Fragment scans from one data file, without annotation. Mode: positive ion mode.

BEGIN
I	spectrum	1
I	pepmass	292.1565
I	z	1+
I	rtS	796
peak_mz	norm. int.
85.0485	95
89.0628	999
114.0770	51
130.1078	33
132.0876	127
160.0832	80
END

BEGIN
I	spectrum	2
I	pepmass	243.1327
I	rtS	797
peak_mz	norm. int.
41.0544	140
42.0582	86
55.0712	97
67.0731	119
69.0661	97
69.0892	879
70.0821	56
83.0817	155
84.0652	999
86.1184	61
102.0763	77
110.0872	111
114.1146	111
127.0031	75
129.0868	108
130.0715	785
147.0990	130
165.0161	61
167.0903	57
169.0258	83
169.0965	99
175.1418	60
END

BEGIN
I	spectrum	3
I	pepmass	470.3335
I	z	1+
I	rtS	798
peak_mz	norm. int.
84.1009	81
86.1160	40
129.1241	79
147.1344	65
199.2027	68
226.1771	137
227.1958	51
244.1878	999
245.1935	41
END

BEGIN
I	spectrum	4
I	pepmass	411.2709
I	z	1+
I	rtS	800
peak_mz	norm. int.
42.0504	231
70.0848	999
71.0700	338
86.1166	361
112.1081	635
113.0925	278
115.1049	332
116.0911	371
118.1082	226
140.1071	247
141.1232	312
157.1298	253
158.1164	804
175.1404	283
185.1262	223
209.1872	461
229.1525	710
237.1835	803
238.1827	462
310.1251	232
322.2805	337
393.2767	272
END

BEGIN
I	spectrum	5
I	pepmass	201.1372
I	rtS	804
peak_mz	norm. int.
42.0516	65
44.0667	248
60.0631	176
60.0733	169
67.0726	46
70.0481	63
70.0837	141
86.1171	999
87.0756	67
97.0581	56
98.0421	62
99.0659	44
108.0671	90
112.1094	105
114.0758	54
116.0928	124
130.1194	55
131.0359	90
145.1628	93
157.1286	92
175.1031	49
175.1400	58
END

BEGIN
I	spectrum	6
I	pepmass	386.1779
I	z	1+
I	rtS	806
peak_mz	norm. int.
60.0740	230
70.0845	999
95.0815	168
112.1090	723
115.1080	291
116.0929	141
157.1313	153
158.1151	364
175.1404	635
209.1243	124
212.0901	236
238.1057	127
255.1326	323
264.1210	192
272.1583	427
299.1696	157
309.1410	258
310.1306	253
326.1693	137
334.1390	169
352.1472	316
369.1721	859
END

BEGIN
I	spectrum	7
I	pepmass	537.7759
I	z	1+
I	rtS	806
peak_mz	norm. int.
70.0844	100
110.0926	129
112.1084	76
167.1152	51
175.1419	141
197.1263	113
208.0950	99
209.1263	53
225.1211	999
226.1244	108
278.1466	57
296.1577	871
297.1609	129
350.2029	58
381.2450	93
409.2392	360
410.2415	121
426.2653	133
509.3009	62
520.2788	50
529.2795	194
529.7775	111
END

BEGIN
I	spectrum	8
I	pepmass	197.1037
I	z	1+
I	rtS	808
peak_mz	norm. int.
44.0667	55
60.0625	352
70.0836	35
82.0726	85
83.0808	108
84.0648	537
86.1170	97
93.0656	95
95.0818	456
109.0855	155
110.0924	999
111.0770	152
115.0701	35
122.0931	353
124.1086	209
134.0929	253
142.0921	31
150.0893	46
152.1040	523
167.1153	75
179.1166	47
END

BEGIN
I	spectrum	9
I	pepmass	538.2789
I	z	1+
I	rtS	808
peak_mz	norm. int.
70.0847	353
110.0933	356
112.1087	305
175.1418	393
195.1105	99
197.1261	244
198.1293	87
208.0937	119
225.1206	999
226.1243	439
296.1581	542
297.1598	484
382.2488	91
386.1997	124
409.2386	139
410.2423	333
427.2668	155
521.2668	104
522.7851	98
529.2780	486
529.7767	451
530.2795	104
END

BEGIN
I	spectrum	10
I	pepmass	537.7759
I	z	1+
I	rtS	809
peak_mz	norm. int.
70.0850	111
101.0924	60
110.0931	146
112.1084	121
175.1418	135
197.1264	106
208.0953	131
209.1264	67
225.1214	999
226.1241	99
296.1576	865
297.1626	108
350.2046	58
381.2446	96
409.2391	422
410.2416	124
426.2658	202
427.2678	57
509.3011	61
519.2836	71
529.2795	261
529.7775	115
END

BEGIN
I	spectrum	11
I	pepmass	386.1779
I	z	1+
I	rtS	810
peak_mz	norm. int.
60.0628	181
70.0484	207
70.0848	999
86.1169	166
88.0594	144
95.0809	240
112.1076	490
113.0929	144
141.0862	146
158.1154	280
173.1517	230
175.1430	326
184.0957	501
210.1151	143
212.0889	211
255.1310	212
272.1591	179
309.1426	285
310.1300	326
334.1377	245
352.1450	282
369.1731	546
END

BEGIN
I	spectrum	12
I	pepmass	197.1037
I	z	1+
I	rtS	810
peak_mz	norm. int.
41.0550	45
60.0639	190
70.0483	53
83.0816	143
84.0648	424
86.1160	67
93.0649	59
95.0807	278
107.0814	42
109.0848	163
110.0936	999
111.0775	162
121.0632	55
122.0944	363
124.1090	254
134.0932	160
137.1169	54
138.0878	55
150.0883	62
151.1467	50
152.1053	308
167.1158	117
END

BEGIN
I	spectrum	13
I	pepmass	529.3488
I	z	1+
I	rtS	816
peak_mz	norm. int.
59.0608	43
60.0550	38
86.0947	26
110.0704	23
129.1166	55
158.0942	29
175.1199	87
195.0872	50
214.0730	24
227.0959	34
229.1278	108
244.1305	26
246.1568	50
268.0058	30
284.1939	39
313.9600	29
314.6736	24
388.1644	25
449.9360	25
492.3015	42
512.3198	40
529.3444	999
END

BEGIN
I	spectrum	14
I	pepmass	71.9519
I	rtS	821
peak_mz	norm. int.
42.0344	312
43.0288	58
44.0502	599
44.0978	55
53.0386	63
55.0551	605
55.9348	99
55.9583	96
56.0501	544
57.0578	999
70.0659	43
71.9526	554
END

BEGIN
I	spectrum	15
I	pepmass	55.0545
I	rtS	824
peak_mz	norm. int.
53.9384	999
54.0274	230
54.9388	471
54.9471	790
END

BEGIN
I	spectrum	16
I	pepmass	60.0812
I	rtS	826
peak_mz	norm. int.
42.0350	37
43.0190	460
44.0502	999
45.0575	257
60.0808	127
END

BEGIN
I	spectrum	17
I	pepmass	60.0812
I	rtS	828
peak_mz	norm. int.
42.0338	83
43.0195	254
44.0503	999
45.0578	76
60.0801	117
END

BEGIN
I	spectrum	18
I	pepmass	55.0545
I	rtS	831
peak_mz	norm. int.
53.9396	999
53.9695	17
54.9374	623
54.9471	231
END

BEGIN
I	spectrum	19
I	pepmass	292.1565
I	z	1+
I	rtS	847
peak_mz	norm. int.
60.0791	92
75.0263	999
85.0290	328
103.0557	370
123.0672	407
124.0677	114
130.0871	115
132.0660	276
150.0894	94
160.0600	494
162.0210	141
195.0901	80
219.9989	79
230.1136	238
231.1192	806
247.0103	380
249.0265	212
251.0215	80
258.1082	130
262.0990	586
276.1124	183
277.1203	103
END

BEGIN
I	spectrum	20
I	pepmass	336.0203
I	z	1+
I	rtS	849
peak_mz	norm. int.
51.9405	129
88.0376	43
100.9922	45
110.0717	54
120.0786	43
138.0379	47
155.0824	44
163.1150	44
165.0744	49
169.0951	81
194.0789	479
204.9921	59
230.9206	42
243.9998	61
246.0171	334
248.1263	71
249.0044	242
251.0210	999
258.0741	51
280.1036	44
290.0120	156
300.0168	71
END

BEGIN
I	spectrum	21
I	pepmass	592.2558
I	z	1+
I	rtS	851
peak_mz	norm. int.
110.0717	999
158.0892	125
167.0899	132
178.0594	123
220.1075	153
234.9490	120
235.1027	125
239.1104	576
277.0899	159
314.1175	146
368.1671	122
381.1628	313
386.1736	114
451.6577	180
499.8155	229
502.9518	124
513.4954	194
517.2177	201
556.0841	128
574.2364	185
575.3890	188
580.2383	167
END

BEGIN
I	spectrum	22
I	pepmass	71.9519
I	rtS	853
peak_mz	norm. int.
42.0352	513
44.0503	553
53.0396	49
55.0546	720
55.9572	32
56.0499	740
57.0579	999
71.9524	129
END

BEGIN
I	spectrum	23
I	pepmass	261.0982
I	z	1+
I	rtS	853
peak_mz	norm. int.
70.0660	269
81.0325	170
94.9427	140
111.0701	247
115.0856	212
120.0792	342
123.0427	96
130.0481	154
141.0005	150
159.0509	75
159.0738	113
162.0889	257
172.9339	129
174.0691	96
187.0910	90
190.0864	141
199.0783	67
199.1023	99
233.0993	608
234.0271	65
259.0824	66
261.0971	999
END

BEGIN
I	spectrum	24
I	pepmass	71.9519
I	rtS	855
peak_mz	norm. int.
42.0344	351
43.9529	33
44.0503	302
45.0325	45
53.0389	59
55.0545	377
56.0496	556
57.0578	999
71.9518	91
END

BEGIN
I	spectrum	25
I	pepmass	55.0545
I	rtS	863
peak_mz	norm. int.
53.0374	999
END

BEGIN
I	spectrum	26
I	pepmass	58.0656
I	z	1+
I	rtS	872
peak_mz	norm. int.
41.0404	305
42.0343	568
42.1501	40
43.0427	353
43.3552	37
43.4724	34
58.0652	999
END

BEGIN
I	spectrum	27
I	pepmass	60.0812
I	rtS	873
peak_mz	norm. int.
42.0349	65
43.0181	217
43.9354	30
44.0503	999
45.0582	481
49.9889	127
END

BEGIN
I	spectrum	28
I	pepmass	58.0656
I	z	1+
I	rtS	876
peak_mz	norm. int.
42.0335	999
43.0419	520
56.0495	253
END

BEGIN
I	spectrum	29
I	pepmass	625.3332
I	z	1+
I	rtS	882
peak_mz	norm. int.
175.0340	215
209.1000	824
286.1429	630
308.1680	300
333.1666	122
366.9239	108
395.1649	194
423.1976	307
432.1707	126
449.0480	296
449.0746	186
456.2070	251
458.0900	106
483.2853	143
494.2319	865
508.3075	114
519.2282	293
524.6921	419
542.2147	346
545.9882	119
607.3204	95
625.3312	999
END

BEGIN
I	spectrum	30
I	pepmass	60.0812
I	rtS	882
peak_mz	norm. int.
42.0348	51
43.0183	340
44.0504	999
45.0573	261
60.0818	118
END

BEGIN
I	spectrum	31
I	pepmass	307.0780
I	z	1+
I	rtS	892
peak_mz	norm. int.
72.0819	403
96.9890	546
114.1026	334
116.0689	330
130.0664	416
134.0930	307
137.0039	739
140.0295	319
146.0374	259
146.0947	351
173.0084	420
183.1223	532
186.0332	341
199.0230	999
206.1116	432
225.1396	399
244.0978	334
245.0720	302
246.1077	309
246.9754	343
247.1049	488
289.0911	282
END

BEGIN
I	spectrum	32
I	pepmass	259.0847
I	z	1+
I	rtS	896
peak_mz	norm. int.
84.9370	53
84.9598	999
86.0945	43
93.0712	89
96.9346	39
96.9963	308
101.0627	34
104.1062	121
105.1111	129
113.0724	41
133.0070	44
143.0005	324
154.9644	64
164.8709	58
167.0620	32
167.8579	49
184.8618	31
185.0747	67
223.0926	31
230.0218	50
241.1066	45
END

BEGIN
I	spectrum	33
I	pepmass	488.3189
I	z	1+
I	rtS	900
peak_mz	norm. int.
175.1170	94
201.1212	207
229.1178	90
257.9023	83
271.1755	77
287.0983	59
288.2048	56
295.1083	72
300.1103	75
305.1053	56
317.1115	99
318.1179	182
331.0697	84
350.0617	58
357.0793	60
385.0356	78
392.0380	91
406.2418	64
462.9217	114
470.2699	101
472.2847	106
488.3155	999
END

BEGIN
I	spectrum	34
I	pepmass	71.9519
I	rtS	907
peak_mz	norm. int.
40.0061	30
41.0383	47
42.0344	596
44.0501	822
53.0384	124
55.0545	743
55.9340	37
56.0494	508
57.0581	999
70.0686	80
71.9515	677
END

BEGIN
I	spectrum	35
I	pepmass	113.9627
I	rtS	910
peak_mz	norm. int.
43.0543	36
44.0135	135
44.0506	249
67.9810	32
71.9294	66
72.9372	999
79.0541	38
END

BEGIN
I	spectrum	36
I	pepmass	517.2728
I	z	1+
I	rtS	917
peak_mz	norm. int.
70.0656	38
98.0952	24
112.0873	27
140.0655	25
158.1086	24
178.0893	26
184.0754	24
187.0717	38
188.1098	24
248.1407	31
269.1207	29
272.1340	52
276.0392	153
289.1606	641
290.1649	46
317.1067	30
359.1613	27
370.1604	25
455.9220	41
500.2025	24
500.2415	42
517.2716	999
END

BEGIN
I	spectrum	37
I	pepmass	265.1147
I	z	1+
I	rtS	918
peak_mz	norm. int.
56.9654	661
70.0638	689
72.9356	338
73.0841	671
93.9728	785
95.0604	242
96.0273	293
104.9159	999
123.1151	310
124.1171	620
124.9662	389
141.0486	481
165.8634	289
179.9973	301
182.0999	557
188.0633	337
189.0372	793
201.0895	464
218.0823	872
218.8923	419
230.1160	250
230.9323	351
END

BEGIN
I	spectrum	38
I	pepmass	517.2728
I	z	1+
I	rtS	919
peak_mz	norm. int.
132.0988	71
136.0724	88
175.1213	68
188.0628	61
212.1051	96
213.9782	79
232.0005	195
265.1001	209
275.0969	76
276.0390	887
289.1608	547
292.0031	112
331.7961	109
411.0074	75
449.9169	100
454.0875	97
457.2337	165
483.2278	117
494.1617	74
499.2581	96
500.1386	60
517.2715	999
END

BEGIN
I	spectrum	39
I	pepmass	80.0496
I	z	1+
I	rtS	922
peak_mz	norm. int.
53.0389	999
54.0340	102
78.0407	44
80.0493	669
END

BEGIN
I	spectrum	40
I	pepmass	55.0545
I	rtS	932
peak_mz	norm. int.
51.0238	348
53.0396	999
53.0637	69
END

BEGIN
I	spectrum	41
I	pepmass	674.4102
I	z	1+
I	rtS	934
peak_mz	norm. int.
133.0510	13
372.1380	13
398.1220	11
422.1219	16
477.1354	13
480.1552	56
518.3035	113
519.7725	18
566.0911	18
577.7842	15
582.9392	15
613.8248	12
615.2016	12
630.3145	21
632.3896	56
653.1341	10
653.9178	53
656.3406	27
656.3960	20
657.3694	26
665.7015	49
674.4064	999
END

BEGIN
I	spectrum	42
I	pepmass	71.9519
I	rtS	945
peak_mz	norm. int.
42.0344	429
43.0189	56
44.0503	445
55.0550	428
56.0498	346
57.0579	999
71.9521	413
END

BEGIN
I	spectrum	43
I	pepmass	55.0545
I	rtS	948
peak_mz	norm. int.
53.9392	999
54.9373	234
54.9477	501
55.0051	357
END

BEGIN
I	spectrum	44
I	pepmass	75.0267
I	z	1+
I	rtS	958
peak_mz	norm. int.
41.0396	999
41.0690	36
43.0062	145
43.0376	42
44.9795	414
45.1857	67
46.9955	863
49.0109	159
57.9877	110
58.0267	125
58.9957	680
60.0031	342
60.1108	63
END

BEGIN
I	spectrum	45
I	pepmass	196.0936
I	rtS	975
peak_mz	norm. int.
43.0191	999
70.9572	352
89.0418	522
93.0271	311
95.0721	227
97.0104	543
108.0784	463
110.0607	631
111.0743	404
113.9643	284
120.0815	103
124.9693	251
125.0521	508
133.0873	342
136.1126	274
138.0635	406
139.0688	940
150.0904	557
152.0687	171
154.9774	149
165.9887	221
196.0917	447
END

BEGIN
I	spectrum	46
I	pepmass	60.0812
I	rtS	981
peak_mz	norm. int.
42.0356	230
43.0189	656
44.0503	999
45.0580	360
60.0809	744
END

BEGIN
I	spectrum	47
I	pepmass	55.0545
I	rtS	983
peak_mz	norm. int.
53.9395	999
54.9469	902
END

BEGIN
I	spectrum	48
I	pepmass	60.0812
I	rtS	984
peak_mz	norm. int.
42.0356	51
43.0193	151
44.0132	51
44.0507	999
45.0582	420
END

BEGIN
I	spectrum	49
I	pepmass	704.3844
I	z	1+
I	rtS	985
peak_mz	norm. int.
72.0830	39
155.1246	31
213.0857	66
247.1391	50
282.0745	31
466.8965	22
478.1077	27
478.2769	84
504.2853	140
505.2856	34
548.2841	57
566.1971	33
573.7887	69
619.3632	39
643.3781	47
644.3367	51
646.1890	30
660.3915	672
661.3984	210
687.3179	26
704.3814	999
END

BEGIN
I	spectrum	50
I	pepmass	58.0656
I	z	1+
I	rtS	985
peak_mz	norm. int.
42.0348	999
43.0421	254
55.9333	187
58.0660	770
END

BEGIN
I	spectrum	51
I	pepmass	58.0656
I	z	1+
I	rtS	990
peak_mz	norm. int.
42.0346	999
43.0427	186
44.0525	63
54.0336	41
58.0649	123
END

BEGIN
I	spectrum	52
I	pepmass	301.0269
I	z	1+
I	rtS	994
peak_mz	norm. int.
40.9630	56
71.0846	39
110.0726	52
113.9622	35
130.0640	91
136.0739	70
144.0077	35
146.0582	47
164.8710	48
166.0557	37
167.0623	39
181.0035	49
184.0626	56
185.9966	114
196.8875	54
197.8609	40
213.9940	999
216.0092	43
232.0029	559
234.8168	61
257.0366	207
301.0290	210
END

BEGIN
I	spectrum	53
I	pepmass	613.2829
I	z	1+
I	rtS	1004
peak_mz	norm. int.
129.1008	588
221.0781	177
257.0995	224
286.1059	179
356.0683	139
386.1995	224
396.1831	266
397.1473	235
414.1936	365
417.9666	161
432.2056	224
480.1256	294
485.2424	233
495.6566	255
495.8037	209
516.7260	147
523.9107	173
525.0789	159
579.2390	282
595.2670	178
605.1803	175
613.2860	999
END

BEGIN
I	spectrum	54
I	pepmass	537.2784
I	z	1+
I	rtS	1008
peak_mz	norm. int.
110.0716	291
115.0861	269
147.0644	646
159.0904	263
173.0899	265
197.1000	332
225.0941	849
278.9825	327
282.0476	343
286.0959	358
296.1345	416
312.1173	257
364.9453	435
406.1220	406
409.2104	400
421.1747	398
424.1951	329
426.2418	800
438.1857	468
484.2199	279
528.2737	272
537.2805	999
END

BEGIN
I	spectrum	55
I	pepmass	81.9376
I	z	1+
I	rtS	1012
peak_mz	norm. int.
41.0388	999
54.0423	632
65.0394	653
67.0423	851
67.0518	828
79.0531	712
END

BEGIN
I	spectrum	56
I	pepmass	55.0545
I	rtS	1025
peak_mz	norm. int.
53.9393	332
54.9377	600
54.9473	999
54.9780	36
55.0026	551
END

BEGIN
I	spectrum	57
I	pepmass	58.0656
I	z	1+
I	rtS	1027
peak_mz	norm. int.
42.0343	999
43.0418	277
56.0492	176
58.0658	500
END

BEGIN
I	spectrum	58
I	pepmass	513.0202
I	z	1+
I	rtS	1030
peak_mz	norm. int.
58.0643	40
129.1003	32
168.1389	76
256.0135	999
257.0142	104
258.0109	867
259.0128	92
289.1505	46
305.8974	38
313.1037	67
335.0929	34
369.1807	42
390.1826	56
450.0461	33
END

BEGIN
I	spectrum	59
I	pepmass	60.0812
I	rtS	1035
peak_mz	norm. int.
42.0350	68
43.0184	136
43.0295	98
44.0505	999
45.0579	160
49.9884	46
60.0815	227
END

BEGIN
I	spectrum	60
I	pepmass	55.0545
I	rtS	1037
peak_mz	norm. int.
53.0393	999
END

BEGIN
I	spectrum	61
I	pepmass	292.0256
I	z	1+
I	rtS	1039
peak_mz	norm. int.
86.0586	42
104.0670	45
114.0546	36
120.0817	38
123.0416	45
130.9573	61
150.0541	31
151.0347	34
156.9685	34
160.0593	49
178.9777	675
179.9790	50
181.8642	41
189.9650	41
191.9895	35
204.9943	51
207.0088	999
207.9890	42
251.0012	173
END

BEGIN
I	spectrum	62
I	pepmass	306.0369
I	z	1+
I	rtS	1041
peak_mz	norm. int.
69.0667	608
72.0816	782
79.0527	460
86.0944	368
91.0548	295
103.0395	464
131.0158	375
152.9018	279
155.0807	442
157.0608	638
175.0711	436
176.0118	512
198.0659	508
203.0107	495
213.9816	440
246.1943	380
247.0108	290
267.0960	999
274.0142	432
278.1741	410
287.9282	526
288.0986	317
END

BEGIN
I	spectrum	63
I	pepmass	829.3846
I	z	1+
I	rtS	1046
peak_mz	norm. int.
251.1430	28
252.0887	17
288.1322	15
324.1391	23
401.2019	17
437.2243	106
439.1596	25
482.1743	60
499.0129	16
566.2692	126
567.2617	17
579.2360	22
579.9732	30
585.2521	43
611.2628	32
653.2992	21
668.4341	12
706.3115	12
723.0118	30
724.3339	142
736.9245	23
829.3825	999
END

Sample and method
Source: Homo sapiens
Acquired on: 6545 Q-TOF LC/MS
Study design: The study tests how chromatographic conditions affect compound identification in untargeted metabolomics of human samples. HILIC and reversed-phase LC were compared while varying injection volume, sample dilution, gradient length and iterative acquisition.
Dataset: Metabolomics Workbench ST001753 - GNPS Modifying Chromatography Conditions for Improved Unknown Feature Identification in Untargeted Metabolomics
